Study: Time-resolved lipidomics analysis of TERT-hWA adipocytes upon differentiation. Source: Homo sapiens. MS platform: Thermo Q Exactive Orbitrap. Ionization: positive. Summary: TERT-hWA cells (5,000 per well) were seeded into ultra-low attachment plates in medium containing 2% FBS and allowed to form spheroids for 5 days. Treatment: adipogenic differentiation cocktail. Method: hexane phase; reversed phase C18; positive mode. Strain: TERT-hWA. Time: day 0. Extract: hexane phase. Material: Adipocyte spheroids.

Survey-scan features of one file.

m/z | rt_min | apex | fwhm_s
402.250 | 33.89 | 9.2e3 | 60
455.803 | 33.89 | 9.0e3 | 55
355.289 | 33.89 | 8.8e3 | 74
438.380 | 33.89 | 8.3e3 | 46
498.783 | 33.93 | 1.5e4 | 84
394.832 | 33.93 | 8.3e3 | 19
389.947 | 33.98 | 8.0e3 | 41
315.909 | 34.02 | 1.1e4 | 71
396.870 | 34.02 | 8.9e3 | 27
578.690 | 34.07 | 1.1e4 | 74
342.963 | 34.07 | 1.1e4 | 63
385.813 | 34.07 | 1.1e4 | 71
600.673 | 34.07 | 1.0e4 | 60
330.171 | 34.07 | 8.6e3 | 16
414.776 | 34.12 | 1.1e4 | 57
310.202 | 34.12 | 9.7e3 | 35
504.746 | 34.12 | 9.5e3 | 66
341.862 | 34.12 | 9.0e3 | 63
418.281 | 34.12 | 8.1e3 | 36
336.203 | 34.16 | 1.0e4 | 90
324.202 | 34.16 | 8.9e3 | 30
369.312 | 34.21 | 1.0e4 | 44
476.308 | 34.21 | 9.4e3 | 16
386.255 | 34.21 | 8.7e3 | 65
486.758 | 34.25 | 1.0e4 | 38
285.132 | 34.25 | 8.5e3 | 30
356.850 | 34.30 | 1.1e4 | 74
270.207 | 34.30 | 1.1e4 | 106
622.738 | 34.30 | 1.0e4 | 16
388.235 | 34.30 | 1.0e4 | 46
526.767 | 34.30 | 9.5e3 | 14
379.253 | 34.34 | 1.0e4 | 52
338.254 | 34.34 | 9.5e3 | 41
428.797 | 34.34 | 9.0e3 | 22
514.756 | 34.39 | 9.6e3 | 63
282.208 | 34.39 | 9.5e3 | 82
582.743 | 34.44 | 1.2e4 | 76
254.176 | 34.44 | 9.0e3 | 14
280.176 | 34.48 | 1.0e4 | 93
610.185 | 34.48 | 9.6e3 | 41
618.774 | 34.57 | 1.0e4 | 22
302.900 | 34.57 | 9.5e3 | 16
399.251 | 34.62 | 9.8e3 | 30
464.287 | 34.66 | 8.9e3 | 87
478.783 | 34.75 | 1.0e4 | 27
265.144 | 34.75 | 9.8e3 | 22
476.839 | 34.75 | 8.8e3 | 27
